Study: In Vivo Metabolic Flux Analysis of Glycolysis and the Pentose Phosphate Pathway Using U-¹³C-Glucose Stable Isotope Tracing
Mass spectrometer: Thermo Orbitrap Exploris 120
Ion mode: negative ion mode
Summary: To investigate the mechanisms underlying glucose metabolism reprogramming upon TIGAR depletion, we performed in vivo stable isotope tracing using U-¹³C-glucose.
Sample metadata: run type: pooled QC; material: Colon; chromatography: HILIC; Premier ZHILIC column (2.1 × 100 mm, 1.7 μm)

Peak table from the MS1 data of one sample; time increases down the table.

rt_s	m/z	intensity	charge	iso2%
157	115.921	1.9e5	-	-
157	419.045	1.7e5	-	-
157	313.039	1.6e5	-	-
157	237.002	1.6e5	-	-
157	389.036	1.4e5	-	-
157	463.079	1.3e5	-	-
157	115.021	8.1e5	-	-
157	99.926	2.1e5	-	-
157	173.989	2.1e5	-	-
157	199.010	1.7e5	-	-
157	192.998	1.3e5	-	-
157	234.010	1.3e5	-	-
157	93.021	1.3e6	-	-
157	243.968	7.5e5	1	-
157	293.034	6.4e5	-	-
157	173.963	5.3e5	-	-
157	145.027	5.0e5	-	-
157	135.042	4.3e5	-	-
157	84.991	3.9e5	-	-
157	161.022	3.7e5	-	-
157	373.060	3.5e5	1	-
157	160.038	2.8e5	-	-
157	146.035	2.6e5	-	-
157	117.021	2.5e5	-	-
157	118.016	2.4e5	-	-
157	92.013	1.6e5	-	-
157	121.035	1.4e5	-	-
157	112.015	1.4e5	-	-
157	227.074	1.4e5	-	-
158	129.019	1.3e6	-	-
158	201.071	1.1e6	-	-
158	217.012	5.9e5	-	-
158	307.035	4.2e5	-	-
158	270.975	4.1e5	-	-
158	277.024	3.9e5	-	-
158	128.035	3.3e5	-	-
158	155.952	3.3e5	-	-
158	494.173	2.3e5	-	-
158	222.011	2.2e5	-	-
158	217.034	2.1e5	-	-
